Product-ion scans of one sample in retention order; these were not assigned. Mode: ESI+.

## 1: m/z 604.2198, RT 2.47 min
peak;M/Z;Rel. Int.
1;161.0635;57
2;163.0120;39
3;167.0660;53
4;181.0500;100
5;182.0530;34
6;191.0669;46
7;227.0910;48
8;228.0887;48
9;243.0866;48
10;248.0646;50
11;252.9350;35
12;259.0608;50
13;287.0150;58
14;288.9886;47
15;309.8339;34
16;326.0779;43
17;337.1001;51
18;344.1037;43
19;399.1143;37
20;405.1617;41
21;411.1175;38
22;414.2270;48
23;420.2080;44
24;441.0513;46
25;442.1667;36
26;475.1040;38
27;542.1879;50
28;601.3530;46

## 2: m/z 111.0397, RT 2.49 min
peak;M/Z;Rel. Int.
1;87.0033;100
2;97.0592;67
3;98.9286;33
4;99.0156;98

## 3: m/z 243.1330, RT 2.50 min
peak;M/Z;Rel. Int.
1;83.0461;34
2;87.1016;41
3;99.0849;27
4;107.9952;28
5;120.0784;35
6;132.0987;100
7;139.1134;27
8;141.0899;30
9;143.1018;24
10;144.9818;28
11;155.1052;24
12;161.1266;30
13;168.1148;36
14;177.9777;25
15;192.0987;37
16;197.1274;36
17;201.0927;42
18;207.0669;37
19;207.1334;48
20;208.1503;38
21;209.1174;55
22;209.1553;31
23;221.0851;27
24;222.0793;36
25;225.0665;31
26;225.1147;38
27;225.1501;26
28;243.1304;64

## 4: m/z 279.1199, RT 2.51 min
peak;M/Z;Rel. Int.
1;95.0893;57
2;106.0702;24
3;120.0773;30
4;121.0825;33
5;123.0804;45
6;137.0950;19
7;139.0525;23
8;141.0941;33
9;142.0953;20
10;158.0128;37
11;163.0678;29
12;169.0802;22
13;170.0924;34
14;171.0972;19
15;171.1206;36
16;173.0853;35
17;178.0732;27
18;179.0933;28
19;181.0700;29
20;218.9326;22
21;219.0591;23
22;234.1632;21
23;235.0584;22
24;235.0797;17
25;243.1263;78
26;244.1274;22
27;261.1340;29
28;279.1174;100

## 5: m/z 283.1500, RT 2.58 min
peak;M/Z;Rel. Int.
1;85.0287;41
2;96.0882;41
3;105.0673;20
4;113.0629;41
5;133.0886;32
6;161.0231;28
7;165.0614;28
8;176.1128;30
9;183.1005;33
10;196.0894;29
11;205.0557;11
12;212.0690;26
13;219.0972;34
14;223.0935;32
15;227.0660;32
16;227.2397;17
17;229.1135;20
18;235.1314;22
19;236.0712;27
20;247.1355;16
21;251.0730;34
22;251.1077;7
23;260.0886;28
24;263.1240;26
25;265.1011;24
26;265.1432;88
27;266.1411;18
28;283.1487;100

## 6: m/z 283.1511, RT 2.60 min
peak;M/Z;Rel. Int.
1;89.0192;43
2;115.0897;100
3;121.1000;43
4;137.0578;14
5;138.9915;43
6;167.0597;60
7;172.0893;57
8;175.0803;25
9;179.0321;49
10;199.0261;9
11;206.0961;40
12;207.0333;47
13;216.1209;54
14;225.0069;36
15;237.1079;30
16;239.0556;41
17;239.1448;18
18;249.1397;56
19;251.0826;53
20;254.0998;29
21;260.0825;73
22;265.0398;41
23;265.1371;37
24;265.1693;54
25;265.2437;31
26;267.1736;46
27;281.1416;43

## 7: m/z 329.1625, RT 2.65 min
peak;M/Z;Rel. Int.
1;102.0914;41
2;107.0486;34
3;107.0902;54
4;109.0701;35
5;133.1025;30
6;141.0664;29
7;145.1111;32
8;149.0613;59
9;161.1267;32
10;177.0392;43
11;183.1007;33
12;186.0661;30
13;199.1524;28
14;215.1056;28
15;219.0663;28
16;227.1711;51
17;228.0348;28
18;229.0806;31
19;250.0726;28
20;250.1417;28
21;255.2261;34
22;266.0862;41
23;269.1378;100
24;270.1420;31
25;279.1321;30
26;286.1166;42
27;292.9969;34
28;311.0810;30

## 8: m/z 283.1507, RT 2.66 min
peak;M/Z;Rel. Int.
1;123.0681;20
2;125.0608;20
3;133.0819;17
4;138.0908;21
5;151.0960;20
6;151.8740;17
7;201.0477;23
8;205.9992;14
9;245.1552;31
10;248.1399;20
11;260.0698;26
12;265.1413;43
13;267.1574;24
14;283.1511;100

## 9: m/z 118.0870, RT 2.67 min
peak;M/Z;Rel. Int.
1;76.0272;21
2;118.0864;100

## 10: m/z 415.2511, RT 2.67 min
peak;M/Z;Rel. Int.
1;104.0308;88
2;121.0957;68
3;123.1166;71
4;131.0760;86
5;134.0883;85
6;139.0479;83
7;152.0432;71
8;173.0583;92
9;177.1101;82
10;197.0791;92
11;202.1118;71
12;209.1152;77
13;216.1243;73
14;232.0630;100
15;239.1511;73
16;250.0789;98
17;252.0728;73
18;275.0257;83
19;303.1210;74
20;319.1265;70
21;321.0399;86
22;354.1960;94
23;376.9838;98
24;381.2220;74
25;397.0601;92
26;399.0908;71
27;413.6853;80
28;415.2474;73

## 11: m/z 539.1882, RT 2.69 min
peak;M/Z;Rel. Int.
1;163.0756;17
2;181.0490;17
3;185.0838;25
4;191.1000;14
5;193.0837;16
6;208.1361;15
7;235.1713;20
8;262.9889;17
9;265.1112;20
10;267.1543;18
11;271.1091;15
12;277.1165;18
13;280.1628;18
14;281.1052;24
15;289.0463;17
16;298.9684;18
17;307.1074;14
18;313.1743;15
19;325.0739;15
20;357.1353;19
21;375.1397;23
22;376.1506;17
23;393.0930;15
24;436.1681;16
25;439.8042;17
26;484.2516;16
27;487.1783;25
28;539.1871;100

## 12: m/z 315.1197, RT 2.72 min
peak;M/Z;Rel. Int.
1;123.1387;66
2;125.0987;41
3;132.0976;58
4;137.0602;53
5;140.0742;61
6;149.0631;100
7;151.0838;46
8;162.0617;44
9;165.0668;46
10;175.0719;33
11;197.1237;50
12;210.1024;51
13;221.0645;39
14;225.0876;38
15;228.0529;35
16;234.1542;38
17;238.1683;39
18;245.1989;38
19;247.0326;45
20;255.1118;39
21;259.0290;54
22;281.1785;38
23;291.0776;40
24;298.1645;39
25;299.1371;45
26;305.0970;39
27;313.1250;42
28;313.1602;38

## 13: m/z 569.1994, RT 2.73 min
peak;M/Z;Rel. Int.
1;97.0338;39
2;101.0716;41
3;131.0669;40
4;139.0526;38
5;140.0647;42
6;156.0798;40
7;181.0489;65
8;181.0862;53
9;187.1007;43
10;189.0910;41
11;198.1186;35
12;199.0598;43
13;201.0844;37
14;211.0968;35
15;219.0985;100
16;269.1041;38
17;272.0536;34
18;279.1388;36
19;309.1277;49
20;325.1025;45
21;339.1767;35
22;352.0779;41
23;364.1646;43
24;367.1219;72
25;413.1760;43
26;483.0712;38
27;522.2806;43
28;537.2744;48

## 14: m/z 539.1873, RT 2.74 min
peak;M/Z;Rel. Int.
1;115.0415;50
2;151.0387;42
3;163.0704;41
4;175.0855;52
5;177.0903;33
6;181.0502;39
7;185.0776;37
8;191.0311;35
9;201.9873;34
10;203.0680;34
11;210.0792;34
12;211.9938;34
13;225.0904;42
14;285.0650;39
15;307.1106;55
16;309.1280;43
17;311.1930;39
18;316.9814;41
19;343.1075;37
20;345.1037;33
21;367.1559;35
22;375.1254;40
23;386.9839;37
24;450.4609;34
25;462.5144;43
26;471.9763;41
27;507.4898;43
28;539.1819;100

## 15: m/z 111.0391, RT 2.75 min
peak;M/Z;Rel. Int.
1;87.0032;32
2;87.5027;50
3;98.5109;100
4;98.5296;17
5;98.5691;15
6;99.0165;48
7;99.5326;48
8;100.4928;16
9;107.5185;30
10;108.5330;30

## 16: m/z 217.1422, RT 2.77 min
peak;M/Z;Rel. Int.
1;100.0827;27
2;101.0615;43
3;132.8457;26
4;133.0520;44
5;143.1041;12
6;159.0770;45
7;163.0373;42
8;173.0790;30
9;183.1020;62
10;195.0942;32
11;199.0947;64
12;199.1214;17
13;217.1412;100

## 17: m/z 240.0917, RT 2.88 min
peak;M/Z;Rel. Int.
1;95.0854;88
2;97.0298;100
3;99.0433;49
4;99.0770;56
5;120.1002;32
6;121.0891;85
7;123.1143;69
8;163.1085;68
9;184.0972;19
10;187.1469;63
11;193.1029;79
12;203.0624;51
13;205.1156;82
14;223.1411;88
15;223.1679;74
16;225.1441;74
17;237.1844;26
18;240.0901;66

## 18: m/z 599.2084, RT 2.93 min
peak;M/Z;Rel. Int.
1;121.9547;12
2;140.0623;11
3;143.0043;13
4;163.0500;13
5;163.0678;13
6;167.0712;12
7;188.0862;14
8;198.0737;15
9;208.9742;11
10;228.0197;11
11;249.1120;100
12;250.1165;23
13;263.0951;12
14;282.1224;12
15;290.0811;13
16;309.0960;11
17;337.1439;11
18;383.2077;12
19;387.1379;13
20;405.1846;15
21;423.1961;15
22;423.2779;16
23;443.1578;14
24;455.1520;12
25;569.2108;16
26;569.9747;19
27;587.1496;13
28;599.2144;40

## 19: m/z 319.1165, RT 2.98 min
peak;M/Z;Rel. Int.
1;99.0414;50
2;101.0236;57
3;109.0680;41
4;127.1189;52
5;149.0601;37
6;150.0617;52
7;151.0363;47
8;151.0960;33
9;168.0814;47
10;175.1146;83
11;177.0532;100
12;181.0460;35
13;206.1248;48
14;218.1598;33
15;223.1353;45
16;233.0604;35
17;239.0773;34
18;242.1330;47
19;244.0733;46
20;259.0194;48
21;262.0580;40
22;265.1544;51
23;270.0604;38
24;271.0937;43
25;276.0552;39
26;283.1499;37
27;285.1323;44
28;299.1505;42

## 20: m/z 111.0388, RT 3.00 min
peak;M/Z;Rel. Int.
1;74.9770;28
2;78.0002;39
3;88.0578;14
4;96.0076;34
5;97.0279;26
6;99.0117;100
7;102.0211;12

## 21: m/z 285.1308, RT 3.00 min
peak;M/Z;Rel. Int.
1;99.0458;29
2;101.0567;14
3;113.9610;15
4;133.0956;14
5;156.8904;15
6;182.0531;21
7;214.9565;15
8;228.0468;12
9;229.0987;14
10;249.0676;13
11;249.1147;17
12;249.2182;20
13;250.1103;17
14;267.2484;11
15;268.1591;19
16;280.1759;2
17;283.1485;30
18;285.1275;100

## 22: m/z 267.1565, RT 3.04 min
peak;M/Z;Rel. Int.
1;93.0724;17
2;95.0873;16
3;110.0667;24
4;137.1299;19
5;156.1293;9
6;161.1165;19
7;172.1284;13
8;173.1313;5
9;178.0731;16
10;189.0744;12
11;191.1383;25
12;192.2144;2
13;203.0567;16
14;207.1305;19
15;207.9438;15
16;221.0791;18
17;221.1441;16
18;225.9979;23
19;231.1341;19
20;249.1113;22
21;249.1427;22
22;250.1196;11
23;252.1863;15
24;263.0564;16
25;267.1556;100

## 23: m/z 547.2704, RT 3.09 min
peak;M/Z;Rel. Int.
1;102.1094;7
2;132.0998;6
3;173.0817;7
4;181.0486;6
5;187.1523;6
6;191.1438;6
7;209.1697;6
8;211.1669;6
9;217.1010;6
10;232.1265;7
11;248.1523;6
12;267.1599;11
13;282.1058;6
14;284.9577;7
15;285.1314;100
16;286.1323;27
17;287.1026;6
18;296.1323;7
19;307.0758;6
20;308.1113;6
21;330.1686;5
22;333.1553;6
23;345.1038;5
24;365.0867;6
25;395.9950;6
26;454.2662;6
27;525.1646;7
28;544.2729;6

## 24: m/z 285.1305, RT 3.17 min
peak;M/Z;Rel. Int.
1;85.0251;54
2;99.0770;17
3;111.0848;51
4;125.0583;45
5;140.0671;53
6;151.0349;40
7;152.1829;19
8;165.0871;51
9;183.1060;42
10;195.0943;21
11;209.1152;100
12;210.1167;34
13;216.0859;44
14;225.1024;18
15;226.1445;39
16;248.2495;21
17;249.1178;29
18;249.1523;42
19;251.1205;29
20;251.1615;32
21;252.1390;34
22;261.0356;54
23;262.0773;43
24;264.1894;78
25;267.1607;25
26;268.1721;57
27;269.1334;42
28;285.1276;86

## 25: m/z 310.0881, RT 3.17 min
peak;M/Z;Rel. Int.
1;98.0330;73
2;99.0810;65
3;133.1048;96
4;135.0822;100
5;167.0726;73
6;181.0941;70
7;182.0585;69
8;183.1007;96
9;185.0642;76
10;200.0877;72
11;211.0714;76
12;226.0698;89
13;235.1072;89
14;237.0905;84
15;246.0681;76
16;248.0895;72
17;249.0927;85
18;250.8906;73
19;263.1029;81
20;277.0734;77
21;277.9344;99
22;279.1055;88
23;291.1963;66
24;292.1027;68
25;293.0956;81
26;295.0797;72
27;301.7036;76
28;303.0829;89

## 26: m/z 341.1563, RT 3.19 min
peak;M/Z;Rel. Int.
1;105.0327;37
2;112.1159;38
3;146.0898;54
4;155.0804;30
5;163.0704;99
6;181.0480;44
7;183.1060;43
8;193.0450;42
9;199.0598;32
10;205.0900;41
11;213.0284;39
12;221.1412;27
13;234.7659;52
14;251.1646;38
15;253.1912;42
16;267.1541;54
17;269.1202;34
18;271.2049;30
19;291.0945;46
20;299.1710;33
21;304.1115;44
22;315.2602;48
23;316.0831;29
24;321.1751;28
25;323.1554;35
26;325.1489;32
27;339.2973;32
28;341.1573;100

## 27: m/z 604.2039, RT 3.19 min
peak;M/Z;Rel. Int.
1;145.0824;19
2;167.0682;36
3;173.0546;20
4;209.0438;19
5;212.1386;19
6;227.0581;43
7;245.0663;99
8;263.0770;90
9;266.1024;19
10;267.1184;22
11;281.1183;18
12;281.1483;21
13;286.0930;18
14;286.1536;22
15;289.0765;26
16;323.1232;19
17;337.1148;19
18;343.1015;19
19;369.1279;18
20;401.2340;20
21;415.1680;100
22;416.1670;25
23;419.1614;26
24;421.0643;19
25;433.1650;36
26;557.2891;22
27;589.3194;18
28;604.2065;72

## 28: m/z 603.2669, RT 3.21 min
peak;M/Z;Rel. Int.
1;137.0578;8
2;155.9903;10
3;159.0816;8
4;167.0656;15
5;168.0715;11
6;181.0860;9
7;193.0560;9
8;205.0786;11
9;209.0450;8
10;219.1062;11
11;227.0583;8
12;230.0926;10
13;245.0696;15
14;246.0742;9
15;249.1021;8
16;263.0783;37
17;281.0850;8
18;315.0907;10
19;333.1698;8
20;355.1130;9
21;365.0753;10
22;413.2767;10
23;415.1642;100
24;415.2337;9
25;416.1644;22
26;420.1795;8
27;433.1782;17
28;600.2761;8

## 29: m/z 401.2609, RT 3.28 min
peak;M/Z;Rel. Int.
1;89.0607;62
2;107.0470;46
3;134.0905;50
4;137.0881;46
5;140.0694;68
6;168.0684;58
7;177.1115;100
8;183.1060;59
9;184.0460;47
10;199.1264;55
11;221.0851;47
12;221.1383;75
13;243.0215;53
14;284.1998;54
15;289.0984;55
16;320.1535;71
17;323.1768;54
18;331.1844;54
19;345.2036;52
20;349.1669;50
21;355.0906;55
22;367.1865;51
23;369.9075;54
24;382.2239;49
25;384.2359;66
26;384.7373;88
27;386.2023;47
28;392.7461;49

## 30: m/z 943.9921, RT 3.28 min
peak;M/Z;Rel. Int.
1;76.0255;21
2;211.1409;22
3;215.1430;27
4;220.0724;26
5;227.0722;24
6;303.0448;21
7;313.1248;24
8;348.1016;23
9;400.2073;43
10;413.0263;26
11;432.1831;38
12;433.0762;23
13;469.2725;31
14;479.0205;25
15;479.2294;23
16;493.1459;22
17;543.1512;23
18;569.5004;21
19;584.2488;22
20;607.0408;28
21;631.2625;29
22;655.1945;27
23;681.9006;27
24;684.1969;21
25;690.1532;32
26;702.6174;31
27;720.2845;22
28;943.9978;100

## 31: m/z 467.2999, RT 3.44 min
peak;M/Z;Rel. Int.
1;80.0572;68
2;87.0460;61
3;101.0536;41
4;133.0819;53
5;140.0741;43
6;144.0761;75
7;149.0237;45
8;177.1169;46
9;210.0822;47
10;233.0755;48
11;247.0795;48
12;282.1460;38
13;295.1480;38
14;302.2045;57
15;311.1547;40
16;333.2534;46
17;341.3695;45
18;365.1819;42
19;367.2095;47
20;374.0291;46
21;407.7108;40
22;409.1772;42
23;428.2579;58
24;445.1272;50
25;450.2635;100
26;450.3683;46
27;454.6732;46
28;459.2954;42

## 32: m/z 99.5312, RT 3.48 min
peak;M/Z;Rel. Int.
1;88.0223;100
2;97.5277;33

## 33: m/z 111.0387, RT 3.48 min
peak;M/Z;Rel. Int.
1;87.0057;100
2;88.0260;67
3;96.0075;42
4;97.0336;57
5;99.0136;69
6;99.9534;22
7;107.0119;61

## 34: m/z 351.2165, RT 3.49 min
peak;M/Z;Rel. Int.
1;108.0902;83
2;111.0428;67
3;121.0999;92
4;127.0740;76
5;129.0943;69
6;139.0454;65
7;167.0390;90
8;169.1266;42
9;181.0431;72
10;182.0931;75
11;195.0913;40
12;217.1126;88
13;217.1418;58
14;223.1083;39
15;235.0955;83
16;251.1076;53
17;252.0851;56
18;252.1767;79
19;261.1478;75
20;267.1929;100
21;293.0511;76
22;293.1532;94
23;316.1995;79
24;332.1761;60
25;332.2159;88
26;349.0997;62
27;349.1530;72
28;349.1961;47

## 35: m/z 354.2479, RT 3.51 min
peak;M/Z;Rel. Int.
1;91.0544;24
2;103.0772;39
3;121.0672;25
4;130.0946;22
5;132.1021;19
6;147.0851;24
7;147.1041;36
8;166.0847;29
9;175.0986;17
10;186.1175;18
11;191.1190;22
12;203.0736;25
13;207.0761;17
14;211.1292;18
15;235.1528;22
16;235.1772;42
17;237.1476;19
18;251.1518;19
19;254.1092;19
20;296.1561;22
21;313.1458;17
22;324.0886;17
23;335.2032;19
24;335.2994;18
25;337.2267;36
26;352.1783;20
27;352.2155;32
28;354.2511;100

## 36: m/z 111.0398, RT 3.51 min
peak;M/Z;Rel. Int.
1;87.0014;100
2;97.0298;78
3;99.0117;88
4;99.9972;15

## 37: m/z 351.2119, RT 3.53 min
peak;M/Z;Rel. Int.
1;113.1285;16
2;125.0986;18
3;133.0841;16
4;141.0569;22
5;147.0837;17
6;151.1008;21
7;189.0881;16
8;211.0455;21
9;217.1215;17
10;235.0919;11
11;251.1204;9
12;275.0552;15
13;277.0989;15
14;279.0457;10
15;288.0971;18
16;291.0367;23
17;291.0910;15
18;291.1724;20
19;293.1329;14
20;297.1149;10
21;311.1895;16
22;329.8544;12
23;334.2193;13
24;335.1867;20
25;335.3032;19
26;336.7790;14
27;349.1921;22
28;351.2127;100

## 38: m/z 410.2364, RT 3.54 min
peak;M/Z;Rel. Int.
1;125.0986;58
2;154.0868;43
3;161.0963;49
4;163.0755;53
5;165.0973;58
6;167.0689;100
7;167.1085;39
8;168.0761;44
9;173.1523;42
10;207.0962;53
11;211.0959;35
12;217.1098;50
13;220.0488;39
14;237.0650;37
15;237.1048;34
16;297.1252;54
17;308.1461;60
18;313.2162;41
19;318.1043;44
20;330.0927;37
21;366.7180;47
22;375.1777;46
23;391.1796;37
24;395.1212;35
25;395.1568;41
26;395.2753;40
27;408.1763;40
28;408.2486;34

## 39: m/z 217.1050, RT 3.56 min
peak;M/Z;Rel. Int.
1;147.0452;28
2;166.0924;50
3;174.0822;27
4;191.1136;24
5;194.1042;32
6;198.0765;35
7;198.1548;24
8;199.0962;40
9;200.2198;32
10;217.1048;100

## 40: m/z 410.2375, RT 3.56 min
peak;M/Z;Rel. Int.
1;83.0515;73
2;112.0485;67
3;151.0764;85
4;167.0699;78
5;176.1050;75
6;181.0807;74
7;209.0835;89
8;210.9762;55
9;211.0975;78
10;217.1039;59
11;220.9905;55
12;226.0846;97
13;226.1564;79
14;257.0872;56
15;273.0970;58
16;324.1889;58
17;332.2271;58
18;341.9498;73
19;353.1863;58
20;354.6523;71
21;357.2327;62
22;373.1145;55
23;375.2409;58
24;376.2351;82
25;391.2621;96
26;395.2178;68
27;401.2020;100
28;408.1983;68

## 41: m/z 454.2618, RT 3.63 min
peak;M/Z;Rel. Int.
1;129.0492;11
2;137.0615;12
3;146.1354;12
4;153.0940;13
5;155.0732;13
6;165.0897;12
7;169.0518;13
8;173.0802;12
9;199.1271;10
10;209.0807;13
11;217.1001;15
12;250.1292;13
13;261.1288;11
14;281.1351;10
15;283.1586;12
16;293.2181;11
17;298.2090;16
18;331.1106;10
19;334.1649;11
20;345.1556;15
21;392.0727;10
22;419.2633;10
23;426.8397;10
24;437.2367;23
25;438.0923;11
26;438.2480;11
27;452.2856;18
28;454.2662;100

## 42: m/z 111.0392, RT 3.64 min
peak;M/Z;Rel. Int.
1;74.9787;100
2;79.0174;93
3;83.0497;81
4;88.0233;77
5;97.0279;99
6;99.0127;79
7;109.0368;96
8;111.0408;77

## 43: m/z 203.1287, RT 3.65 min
peak;M/Z;Rel. Int.
1;98.1059;23
2;121.0989;42
3;139.1182;26
4;140.1118;24
5;169.0285;41
6;169.0673;28
7;185.1192;41
8;187.0001;26
9;187.1282;26
10;203.1315;100

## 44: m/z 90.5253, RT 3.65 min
peak;M/Z;Rel. Int.
1;82.5378;54
2;88.0231;100

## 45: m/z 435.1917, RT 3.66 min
peak;M/Z;Rel. Int.
1;97.0651;49
2;99.0790;56
3;161.0636;63
4;167.1034;55
5;177.0455;55
6;185.0966;45
7;187.0762;45
8;192.1401;59
9;195.0638;45
10;214.1150;50
11;232.1326;56
12;253.1723;44
13;258.1467;44
14;279.1952;52
15;281.1518;43
16;293.0923;50
17;338.1047;54
18;353.1081;62
19;353.1940;47
20;376.0695;56
21;388.1856;50
22;399.2059;45
23;400.1517;47
24;410.2233;60
25;417.2753;47
26;419.2064;45
27;433.1839;100
28;433.2144;73

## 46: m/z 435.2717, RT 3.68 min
peak;M/Z;Rel. Int.
1;83.0515;80
2;98.9761;66
3;119.0850;76
4;133.0612;79
5;167.1085;81
6;181.0887;72
7;187.1176;67
8;189.1209;66
9;193.0799;75
10;201.0843;80
11;202.1059;70
12;251.0858;65
13;285.1859;70
14;307.1686;66
15;307.1813;94
16;307.2186;100
17;308.1601;66
18;324.2068;91
19;331.1048;73
20;349.1745;72
21;350.1891;75
22;365.2273;86
23;373.2220;67
24;379.1791;65
25;388.1385;67
26;400.2254;72
27;415.1922;72
28;419.2672;80

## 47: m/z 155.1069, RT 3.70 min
peak;M/Z;Rel. Int.
1;94.0724;19
2;95.0871;34
3;109.1053;36
4;113.9631;20
5;127.1077;33
6;131.9697;24
7;137.0578;41
8;138.0511;26
9;147.0693;39
10;155.1089;100

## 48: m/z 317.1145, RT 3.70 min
peak;M/Z;Rel. Int.
1;85.0306;36
2;98.9781;49
3;107.0465;46
4;107.0717;39
5;107.0882;28
6;130.0629;34
7;137.0951;44
8;141.0498;35
9;146.0249;44
10;147.0838;48
11;148.0570;36
12;173.1340;30
13;183.0469;34
14;201.0223;39
15;209.1151;37
16;213.0052;35
17;219.0182;33
18;242.1825;35
19;245.1490;42
20;249.0268;66
21;252.0791;40
22;285.1747;51
23;287.0993;34
24;299.1470;38
25;299.1917;26
26;308.1253;38
27;315.2729;44
28;317.1117;100

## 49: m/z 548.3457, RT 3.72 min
peak;M/Z;Rel. Int.
1;89.0624;42
2;109.0348;39
3;115.0757;30
4;115.9624;40
5;119.0503;47
6;121.0470;31
7;123.0769;39
8;133.0867;59
9;145.0669;35
10;159.1018;30
11;163.0773;43
12;177.0640;31
13;177.1142;34
14;189.1265;30
15;192.0823;33
16;231.0738;30
17;266.0927;38
18;289.1239;34
19;291.1149;33
20;312.2321;31
21;325.1096;35
22;343.1016;41
23;369.1127;39
24;513.3065;46
25;514.3149;43
26;525.9988;37
27;526.9794;34
28;548.3474;100

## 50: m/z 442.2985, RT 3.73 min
peak;M/Z;Rel. Int.
1;111.0827;61
2;113.0588;100
3;125.0964;54
4;129.0899;67
5;140.1071;82
6;145.0489;80
7;173.1001;80
8;180.1084;62
9;186.0987;52
10;197.0539;57
11;211.0947;59
12;223.1264;54
13;234.0872;60
14;253.0996;54
15;263.0759;53
16;264.0990;55
17;272.0830;57
18;291.2065;52
19;295.9306;52
20;338.1998;53
21;355.3379;53
22;380.4693;66
23;385.1015;78
24;390.2406;68
25;391.2426;59
26;392.1987;53
27;423.2332;75
28;424.2890;75

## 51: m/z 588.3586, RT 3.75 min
peak;M/Z;Rel. Int.
1;89.0605;90
2;93.0782;44
3;101.9348;52
4;107.0882;46
5;135.0799;44
6;137.0602;45
7;147.0428;54
8;171.0764;50
9;180.0737;48
10;185.0750;56
11;189.0909;100
12;197.0818;52
13;201.1100;69
14;207.1009;49
15;225.1095;73
16;272.1190;45
17;274.9828;56
18;323.0911;44
19;349.0035;45
20;373.1261;52
21;393.1205;61
22;415.2311;53
23;418.2503;48
24;509.2919;44
25;515.2850;44
26;519.2773;48
27;553.3260;47
28;571.3220;58

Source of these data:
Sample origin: Homo sapiens
MS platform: maXis
Method: C18 positive ESI, maXis Q-TOF
Material: skin swab, Arm
Treatment: personal products resumed
Time: week 9
Clinical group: healthy
Data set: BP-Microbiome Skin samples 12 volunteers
